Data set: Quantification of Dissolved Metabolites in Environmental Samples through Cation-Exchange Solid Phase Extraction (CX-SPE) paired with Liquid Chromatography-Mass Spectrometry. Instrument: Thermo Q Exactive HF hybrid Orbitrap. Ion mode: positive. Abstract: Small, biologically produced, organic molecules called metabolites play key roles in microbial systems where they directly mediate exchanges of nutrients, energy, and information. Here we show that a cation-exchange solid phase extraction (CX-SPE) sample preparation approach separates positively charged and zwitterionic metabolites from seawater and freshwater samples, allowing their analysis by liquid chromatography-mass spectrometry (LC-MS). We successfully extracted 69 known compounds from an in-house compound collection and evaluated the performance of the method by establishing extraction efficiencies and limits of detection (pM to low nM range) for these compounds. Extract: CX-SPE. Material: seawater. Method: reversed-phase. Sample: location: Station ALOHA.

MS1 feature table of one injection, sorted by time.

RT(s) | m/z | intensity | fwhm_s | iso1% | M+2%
472 | 225.055 | 8.2e4 | 3 | - | -
473 | 221.117 | 1.3e5 | 3 | - | -
473 | 268.064 | 1.1e5 | 15 | - | -
473 | 262.238 | 8.0e4 | 13 | - | -
473 | 104.532 | 7.8e4 | 60 | - | -
473 | 412.122 | 2.9e5 | 3 | 25 | -
473 | 395.095 | 2.7e5 | 3 | - | -
473 | 116.002 | 1.9e5 | 113 | - | -
473 | 258.149 | 1.4e5 | 5 | - | -
473 | 265.104 | 9.7e4 | 3 | - | -
473 | 258.185 | 8.1e4 | 3 | - | -
473 | 207.102 | 7.9e4 | 4 | - | -
474 | 179.107 | 4.2e5 | 3 | 12 | -
474 | 124.041 | 1.3e5 | 6 | - | -
474 | 199.169 | 1.2e5 | 6 | - | -
474 | 216.096 | 1.9e5 | 8 | - | -
474 | 300.217 | 1.3e5 | 4 | - | -
474 | 195.138 | 1.1e5 | 10 | - | -
474 | 171.138 | 7.9e4 | 4 | - | -
474 | 255.159 | 5.2e5 | 4 | 16 | -
474 | 211.115 | 2.7e5 | 4 | 12 | -
474 | 242.121 | 3.2e5 | 9 | - | -
474 | 272.186 | 1.8e5 | 4 | - | -
474 | 299.183 | 8.3e4 | 3 | - | -
475 | 237.131 | 2.8e5 | 11 | 17 | -
475 | 300.123 | 2.4e5 | 3 | 16 | -
475 | 237.091 | 1.9e5 | 3 | - | -
475 | 194.066 | 1.8e5 | 2 | - | -
475 | 299.128 | 1.1e5 | 7 | - | -
475 | 153.033 | 9.4e4 | 268 | - | -
475 | 222.565 | 3.5e5 | 2 | 23 | -
475 | 141.051 | 1.2e5 | 164 | - | -
475 | 124.041 | 1.2e5 | 5 | - | -
475 | 350.074 | 9.8e4 | 5 | - | -
476 | 172.170 | 4.6e5 | 3 | 10 | -
476 | 182.009 | 1.4e5 | 3 | - | -
476 | 364.191 | 1.0e5 | 5 | 33 | -
476 | 241.089 | 9.8e4 | 3 | - | -
476 | 265.086 | 8.4e4 | 5 | - | -
476 | 201.550 | 1.0e5 | 5 | - | -
476 | 285.127 | 8.1e4 | 5 | - | -
476 | 186.185 | 2.2e5 | 4 | - | -
476 | 189.091 | 2.1e5 | 4 | - | -
476 | 287.106 | 1.8e5 | 3 | - | -
476 | 315.137 | 1.5e5 | 3 | - | -
477 | 185.575 | 8.2e4 | 5 | - | -
477 | 446.109 | 2.1e5 | 3 | - | -
477 | 282.113 | 2.0e5 | 3 | - | -
477 | 439.121 | 1.1e5 | 3 | - | -
477 | 152.143 | 9.6e4 | 3 | - | -
477 | 182.599 | 7.9e4 | 4 | - | -
477 | 109.042 | 7.9e4 | 15 | - | -
477 | 266.173 | 2.7e5 | 4 | - | -
477 | 323.204 | 1.7e5 | 3 | - | -
477 | 285.149 | 1.1e5 | 6 | - | -
477 | 429.083 | 8.6e4 | 2 | - | -
478 | 289.249 | 2.8e5 | 3 | 16 | -
478 | 198.185 | 1.9e5 | 4 | - | -
478 | 189.127 | 1.6e5 | 3 | - | -
478 | 267.138 | 1.1e5 | 3 | - | -
478 | 319.139 | 2.9e5 | 3 | 18 | -
478 | 364.197 | 2.4e5 | 3 | - | -
478 | 261.112 | 1.8e5 | 4 | - | -
478 | 341.121 | 1.7e5 | 3 | - | -
478 | 281.117 | 1.3e5 | 3 | - | -
478 | 180.175 | 8.3e4 | 4 | - | -
479 | 130.086 | 3.1e5 | 3 | - | -
479 | 221.099 | 3.0e5 | 3 | - | -
479 | 225.543 | 2.0e5 | 3 | 34 | -
479 | 331.133 | 1.2e5 | 4 | - | -
479 | 351.159 | 1.3e5 | 3 | - | -
479 | 384.181 | 8.6e4 | 5 | - | -
479 | 231.159 | 3.3e5 | 3 | - | -
479 | 196.596 | 1.6e5 | 2 | - | -
479 | 255.138 | 1.5e5 | 3 | - | -
479 | 213.149 | 1.3e5 | 2 | - | -
479 | 176.083 | 1.3e5 | 3 | - | -
479 | 124.041 | 1.1e5 | 5 | - | -
479 | 204.600 | 9.5e4 | 3 | - | -
479 | 167.143 | 8.3e4 | 3 | - | -
480 | 306.025 | 8.7e4 | 7 | - | -
480 | 249.112 | 1.3e5 | 9 | - | -
480 | 268.154 | 1.7e5 | 4 | - | -
481 | 192.565 | 1.4e5 | 4 | - | -
481 | 261.185 | 2.3e5 | 3 | - | -
481 | 190.050 | 2.1e5 | 5 | - | -
481 | 245.078 | 3.2e5 | 4 | 14 | -
481 | 225.058 | 8.5e4 | 3 | - | -
482 | 179.107 | 3.2e5 | 3 | 12 | -
482 | 439.121 | 2.2e5 | 3 | 26 | -
482 | 241.086 | 1.1e5 | 5 | - | -
482 | 222.091 | 9.6e4 | 3 | - | -
482 | 188.563 | 4.9e5 | 5 | - | -
482 | 223.075 | 1.5e5 | 5 | - | -
482 | 216.096 | 1.7e5 | 23 | - | -
482 | 421.048 | 1.6e5 | 8 | - | -
482 | 287.091 | 9.0e4 | 3 | - | -
483 | 484.179 | 2.8e5 | 4 | 30 | -
483 | 449.142 | 2.4e5 | 5 | 32 | -
483 | 306.116 | 1.7e5 | 3 | - | -
483 | 546.126 | 1.5e5 | 4 | 32 | -
483 | 205.122 | 1.5e5 | 5 | - | -
483 | 261.058 | 1.4e5 | 3 | - | -
483 | 278.085 | 1.2e5 | 3 | - | -
483 | 247.169 | 1.2e5 | 6 | - | -
483 | 283.040 | 1.1e5 | 3 | - | -
483 | 124.041 | 1.1e5 | 5 | - | -
484 | 215.164 | 1.5e5 | 3 | - | -
484 | 323.204 | 1.4e5 | 3 | - | -
484 | 203.060 | 1.3e5 | 3 | - | -
484 | 98.995 | 1.1e5 | 220 | - | -
484 | 267.102 | 2.2e5 | 3 | - | -
484 | 187.546 | 2.0e5 | 4 | - | -
484 | 249.091 | 1.4e5 | 3 | - | -
484 | 211.054 | 1.4e5 | 3 | - | -
484 | 239.107 | 1.3e5 | 4 | - | -
484 | 177.127 | 1.2e5 | 4 | - | -
484 | 221.096 | 8.0e4 | 2 | - | -
484 | 219.047 | 1.8e5 | 4 | - | -
484 | 229.122 | 2.9e5 | 4 | 16 | -
485 | 143.997 | 3.1e5 | 113 | - | -
485 | 320.186 | 8.8e4 | 4 | - | -
485 | 258.185 | 2.0e5 | 4 | - | -
485 | 331.191 | 1.2e5 | 5 | - | -
485 | 253.086 | 9.2e4 | 6 | - | -
485 | 239.103 | 7.9e4 | 3 | - | -
486 | 255.138 | 1.7e5 | 3 | - | -
486 | 235.075 | 9.8e4 | 3 | - | -
486 | 219.187 | 8.0e4 | 4 | - | -
486 | 111.537 | 7.8e4 | 9 | - | -
487 | 252.243 | 1.6e5 | 10 | - | -
487 | 231.138 | 2.5e5 | 4 | 18 | -
487 | 281.999 | 1.2e5 | 3 | - | -
487 | 279.105 | 8.7e4 | 5 | - | -
488 | 255.102 | 3.9e5 | 3 | 15 | -
488 | 271.133 | 2.8e5 | 4 | 22 | -
488 | 225.543 | 1.7e5 | 3 | - | -
488 | 155.994 | 1.5e5 | 265 | - | -
488 | 124.041 | 1.4e5 | 7 | - | -
488 | 263.070 | 8.2e4 | 3 | - | -
489 | 245.117 | 4.5e5 | 3 | 15 | -
489 | 278.175 | 3.8e5 | 3 | 17 | -
489 | 284.128 | 9.9e4 | 14 | - | -
489 | 239.110 | 8.4e4 | 3 | - | -
489 | 484.179 | 8.0e4 | 3 | - | -
489 | 275.128 | 2.6e5 | 8 | - | -
489 | 279.159 | 1.0e5 | 5 | - | -
489 | 175.112 | 1.7e5 | 3 | - | -
490 | 285.149 | 2.0e5 | 4 | - | -
490 | 181.090 | 1.5e5 | 33 | - | -
490 | 220.596 | 1.2e5 | 3 | - | -
490 | 263.128 | 1.2e5 | 5 | - | -
490 | 208.170 | 1.0e5 | 4 | - | -
490 | 251.164 | 8.2e4 | 6 | - | -
490 | 223.163 | 1.1e5 | 51 | - | -
490 | 315.149 | 8.5e4 | 13 | - | -
490 | 267.138 | 3.4e5 | 4 | 19 | -
491 | 237.131 | 3.3e5 | 4 | 17 | -
491 | 239.164 | 1.5e5 | 3 | - | -
491 | 274.217 | 1.1e5 | 6 | - | -
491 | 199.169 | 8.4e4 | 4 | - | -
492 | 468.184 | 2.2e5 | 4 | 31 | -
492 | 433.147 | 2.1e5 | 4 | 32 | -
492 | 225.131 | 8.7e4 | 3 | - | -
492 | 254.118 | 8.4e4 | 4 | - | -
493 | 187.546 | 1.9e5 | 3 | - | -
493 | 179.037 | 1.1e5 | 128 | - | -
493 | 266.212 | 1.2e5 | 3 | - | -
493 | 200.570 | 9.1e4 | 3 | - | -
493 | 183.140 | 8.5e4 | 21 | - | -
493 | 309.112 | 8.1e4 | 4 | - | -
493 | 440.153 | 3.0e5 | 3 | 33 | -
493 | 423.126 | 1.4e5 | 3 | 28 | -
494 | 257.081 | 1.1e5 | 4 | - | -
494 | 297.112 | 4.3e5 | 3 | 21 | -
494 | 279.102 | 3.5e5 | 3 | 23 | -
494 | 251.107 | 1.4e5 | 3 | - | -
494 | 229.573 | 1.1e5 | 3 | - | -
494 | 201.091 | 2.1e5 | 6 | 12 | -
494 | 292.133 | 1.2e5 | 3 | - | -
494 | 350.142 | 1.1e5 | 4 | - | -
494 | 124.041 | 1.1e5 | 7 | - | -
495 | 301.144 | 1.4e5 | 5 | - | -
495 | 323.204 | 3.9e5 | 4 | 19 | -
495 | 269.118 | 1.2e5 | 4 | - | -
496 | 125.038 | 1.5e5 | 257 | - | -
496 | 313.144 | 8.2e4 | 5 | - | -
496 | 233.154 | 1.6e5 | 4 | - | -
496 | 187.112 | 9.3e4 | 4 | - | -
497 | 448.249 | 8.1e4 | 4 | - | -
497 | 223.112 | 1.7e5 | 3 | - | -
497 | 235.169 | 1.5e5 | 8 | - | -
498 | 319.133 | 2.8e5 | 3 | 24 | -
498 | 209.096 | 2.4e5 | 3 | 13 | -
498 | 257.168 | 9.9e4 | 18 | - | -
498 | 316.155 | 1.2e5 | 3 | - | -
498 | 287.106 | 1.0e5 | 3 | - | -
499 | 208.568 | 1.6e5 | 3 | - | -
499 | 337.220 | 1.3e5 | 4 | - | -
499 | 300.159 | 1.2e5 | 4 | - | -
499 | 188.055 | 1.7e5 | 3 | - | -
499 | 241.162 | 1.4e5 | 5 | - | -
499 | 189.091 | 3.4e5 | 3 | 14 | -
499 | 261.112 | 1.5e5 | 3 | - | -
499 | 272.128 | 1.4e5 | 3 | - | -
500 | 341.244 | 8.1e4 | 9 | - | -
500 | 281.117 | 1.6e5 | 6 | - | -
500 | 243.102 | 1.2e5 | 5 | - | -
501 | 251.147 | 1.5e5 | 5 | - | -
501 | 460.194 | 8.5e4 | 12 | - | -
502 | 243.138 | 1.8e5 | 4 | 19 | -
502 | 250.123 | 9.3e4 | 3 | - | -
502 | 420.165 | 1.1e5 | 6 | - | -
502 | 247.097 | 9.2e4 | 5 | - | -
502 | 275.164 | 2.9e5 | 6 | 21 | -
503 | 423.126 | 2.7e5 | 3 | 25 | -
503 | 191.107 | 2.1e5 | 5 | - | -
503 | 124.041 | 1.1e5 | 6 | - | -
503 | 397.090 | 8.7e4 | 7 | - | -
503 | 316.191 | 8.5e4 | 5 | - | -
504 | 299.143 | 2.8e5 | 3 | 16 | -
504 | 195.994 | 9.2e4 | 273 | - | -
504 | 98.512 | 3.3e5 | 270 | - | -
504 | 392.134 | 2.6e5 | 5 | 22 | -
504 | 280.137 | 2.5e5 | 3 | - | -
504 | 364.089 | 2.4e5 | 3 | 20 | -
504 | 221.085 | 2.2e5 | 3 | 32 | -
504 | 261.092 | 2.2e5 | 3 | - | -
504 | 208.558 | 2.1e5 | 3 | 30 | -
504 | 192.583 | 1.8e5 | 3 | - | -
504 | 180.059 | 1.4e5 | 3 | - | -
504 | 302.119 | 1.2e5 | 2 | - | -
504 | 201.570 | 1.2e5 | 3 | - | -
504 | 286.600 | 1.1e5 | 3 | - | -
504 | 338.215 | 9.6e4 | 3 | - | -
504 | 188.563 | 4.6e5 | 8 | - | -
504 | 265.180 | 1.4e5 | 3 | - | -
504 | 267.138 | 1.2e5 | 3 | - | -
504 | 323.128 | 1.1e5 | 3 | - | -
504 | 222.495 | 8.2e4 | 22 | - | -
505 | 305.117 | 2.5e5 | 2 | 23 | -
505 | 273.112 | 1.3e5 | 5 | - | -
505 | 251.074 | 1.1e5 | 3 | - | -
505 | 229.123 | 1.0e5 | 6 | - | -
505 | 255.138 | 8.8e4 | 4 | - | -
505 | 247.133 | 3.0e5 | 7 | 19 | -
505 | 179.107 | 2.4e5 | 4 | 21 | -
505 | 281.081 | 1.2e5 | 3 | - | -
505 | 281.175 | 8.9e4 | 5 | - | -
505 | 152.036 | 7.9e4 | 289 | - | -
505 | 253.089 | 1.0e5 | 3 | - | -
506 | 250.178 | 2.7e5 | 9 | - | -
506 | 255.105 | 1.9e5 | 3 | - | -
506 | 263.147 | 1.5e5 | 3 | - | -
506 | 241.086 | 1.3e5 | 4 | - | -
506 | 315.159 | 1.2e5 | 8 | - | -
507 | 216.096 | 1.6e5 | 7 | - | -
507 | 193.159 | 9.8e4 | 9 | - | -
507 | 203.060 | 8.0e4 | 3 | - | -
507 | 273.254 | 3.3e5 | 8 | 15 | -
507 | 267.102 | 2.8e5 | 3 | 26 | -
507 | 305.175 | 1.4e5 | 4 | - | -
507 | 211.169 | 1.1e5 | 8 | - | -
507 | 322.202 | 8.3e4 | 3 | - | -
508 | 291.099 | 1.5e5 | 3 | - | -
508 | 215.576 | 1.4e5 | 3 | 24 | -
508 | 124.041 | 1.3e5 | 9 | - | -
508 | 195.062 | 8.1e4 | 2 | - | -
508 | 314.175 | 2.6e5 | 3 | 23 | -
508 | 293.121 | 1.2e5 | 5 | - | -
508 | 252.244 | 1.3e5 | 11 | - | -
509 | 245.117 | 2.4e5 | 6 | 15 | -
509 | 285.149 | 2.1e5 | 4 | 16 | -
509 | 319.133 | 1.1e5 | 5 | - | -
509 | 285.112 | 9.5e4 | 9 | - | -
509 | 186.555 | 8.0e4 | 3 | - | -
510 | 188.563 | 3.9e5 | 1 | - | -
510 | 272.201 | 9.6e4 | 4 | - | -
510 | 201.127 | 1.7e5 | 4 | - | -
511 | 253.086 | 1.6e5 | 4 | - | -
511 | 343.154 | 9.4e4 | 4 | - | -
511 | 188.563 | 4.1e5 | 1 | - | -
511 | 281.117 | 2.1e5 | 5 | 22 | -
511 | 331.133 | 1.2e5 | 5 | - | -
511 | 188.055 | 1.2e5 | 4 | - | -
511 | 412.176 | 8.0e4 | 3 | - | -
512 | 468.184 | 1.2e5 | 3 | 49 | -
512 | 105.034 | 1.1e5 | 3 | - | -
512 | 235.133 | 1.1e5 | 5 | - | -
512 | 201.560 | 8.7e4 | 8 | - | -
512 | 188.563 | 4.2e5 | 1 | - | -
512 | 172.170 | 3.7e5 | 3 | 10 | -
512 | 278.011 | 1.8e5 | 7 | - | -
512 | 225.091 | 1.4e5 | 19 | - | -
512 | 433.147 | 1.2e5 | 3 | 31 | -
512 | 275.201 | 1.3e5 | 6 | - | -
513 | 191.107 | 5.0e5 | 6 | 12 | -
513 | 375.123 | 7.9e4 | 3 | - | -
514 | 188.563 | 4.3e5 | 2 | - | -
514 | 208.568 | 1.4e5 | 4 | 26 | -
514 | 199.169 | 1.1e5 | 5 | - | -
514 | 259.076 | 7.9e4 | 3 | - | -
515 | 216.096 | 1.5e5 | 8 | - | -
515 | 124.041 | 1.1e5 | 5 | - | -
516 | 284.041 | 3.1e5 | 13 | 15 | -
516 | 376.270 | 2.2e5 | 5 | 20 | -
516 | 295.227 | 1.8e5 | 5 | 23 | -
516 | 345.170 | 8.9e4 | 5 | - | -
516 | 311.185 | 4.3e5 | 3 | 16 | -
516 | 217.122 | 2.0e5 | 5 | - | -
516 | 287.164 | 1.4e5 | 6 | - | -
516 | 297.112 | 1.3e5 | 5 | - | -
516 | 325.144 | 9.6e4 | 5 | - | -
516 | 279.102 | 1.4e5 | 3 | - | -
516 | 277.216 | 9.7e4 | 5 | - | -
517 | 247.133 | 3.2e5 | 3 | - | -
517 | 271.003 | 1.3e5 | 9 | - | -
517 | 188.563 | 3.9e5 | 3 | 11 | -
517 | 245.175 | 2.5e5 | 3 | - | -
517 | 203.604 | 1.0e5 | 3 | - | -
517 | 227.164 | 8.2e4 | 3 | - | -
517 | 365.175 | 1.3e5 | 2 | - | -
517 | 183.091 | 9.1e4 | 3 | - | -
518 | 188.563 | 4.2e5 | 5 | - | -
519 | 337.220 | 1.6e5 | 3 | - | -
519 | 291.136 | 4.4e5 | 3 | 15 | -
519 | 450.140 | 2.5e5 | 4 | 25 | -
519 | 315.215 | 1.1e5 | 3 | - | -
520 | 478.171 | 1.4e5 | 5 | - | -
520 | 299.128 | 1.2e5 | 4 | - | -
520 | 278.212 | 1.0e5 | 4 | - | -
521 | 388.100 | 1.1e5 | 3 | - | -
521 | 253.122 | 1.1e5 | 3 | - | -
522 | 281.175 | 1.5e5 | 3 | - | -
522 | 374.165 | 1.2e5 | 2 | - | -
522 | 277.180 | 3.8e5 | 3 | 19 | -
522 | 219.607 | 2.9e5 | 3 | 27 | -
522 | 199.094 | 2.5e5 | 2 | 20 | -
522 | 273.185 | 1.6e5 | 5 | - | -
522 | 262.144 | 1.5e5 | 3 | - | -
522 | 265.086 | 1.1e5 | 2 | - | -
522 | 415.191 | 1.0e5 | 3 | - | -
522 | 341.117 | 8.8e4 | 3 | - | -
522 | 319.191 | 8.7e4 | 8 | - | -
522 | 295.097 | 8.6e4 | 8 | - | -
522 | 183.081 | 2.1e5 | 3 | - | -
522 | 124.041 | 1.3e5 | 7 | - | -
522 | 327.123 | 1.2e5 | 6 | - | -
523 | 209.060 | 2.1e5 | 3 | - | -
523 | 293.057 | 8.3e4 | 3 | - | -
523 | 294.589 | 3.5e5 | 2 | 30 | -
523 | 196.041 | 2.2e5 | 3 | - | -
523 | 200.579 | 1.7e5 | 3 | - | -
523 | 294.596 | 1.6e5 | 3 | - | -
523 | 334.075 | 1.5e5 | 3 | - | -
523 | 301.122 | 1.4e5 | 2 | - | -
523 | 233.117 | 1.4e5 | 4 | - | -
523 | 210.564 | 1.3e5 | 2 | - | -
523 | 274.082 | 1.2e5 | 3 | - | -
523 | 343.296 | 1.2e5 | 4 | - | -
523 | 318.110 | 1.1e5 | 3 | - | -
523 | 339.054 | 1.0e5 | 3 | - | -
523 | 354.207 | 1.0e5 | 2 | - | -
523 | 234.149 | 1.0e5 | 3 | - | -
523 | 216.554 | 8.9e4 | 3 | - | -
523 | 547.143 | 8.4e4 | 2 | - | -
523 | 197.060 | 2.8e5 | 3 | 21 | -
523 | 281.117 | 2.3e5 | 3 | 30 | -
523 | 229.081 | 1.2e5 | 3 | - | -
523 | 165.070 | 8.7e4 | 12 | - | -
524 | 180.066 | 1.7e5 | 3 | - | -
524 | 157.029 | 1.6e5 | 193 | - | -
524 | 165.068 | 1.2e5 | 347 | - | -
524 | 222.497 | 1.0e5 | 8 | - | -
524 | 329.153 | 9.2e4 | 3 | - | -
524 | 265.122 | 2.0e5 | 3 | 22 | -
524 | 283.133 | 1.9e5 | 3 | - | -
524 | 194.554 | 1.6e5 | 3 | - | -
524 | 124.041 | 1.2e5 | 7 | - | -
524 | 328.191 | 8.2e4 | 3 | - | -
524 | 187.092 | 7.9e4 | 2 | - | -
524 | 188.563 | 3.9e5 | 2 | - | -
524 | 111.541 | 3.2e5 | 16 | - | -
524 | 261.149 | 2.9e5 | 6 | 19 | -
524 | 113.036 | 9.8e4 | 12 | - | -
525 | 368.259 | 3.7e5 | 5 | 26 | -
525 | 195.081 | 3.2e5 | 5 | 28 | -
525 | 342.243 | 1.1e5 | 3 | - | -
525 | 394.133 | 9.0e4 | 5 | - | -
525 | 259.133 | 3.2e5 | 4 | - | -
525 | 227.143 | 2.0e5 | 3 | - | -
525 | 307.110 | 1.8e5 | 3 | - | -
525 | 474.141 | 2.2e5 | 4 | 21 | -
525 | 185.023 | 1.9e5 | 339 | - | -
525 | 245.117 | 1.8e5 | 5 | - | -
525 | 105.034 | 1.0e5 | 6 | - | -
525 | 419.131 | 9.9e4 | 2 | - | -
525 | 203.067 | 9.2e4 | 3 | - | -
525 | 297.243 | 3.1e5 | 3 | 22 | -
525 | 227.135 | 2.9e5 | 3 | 16 | -
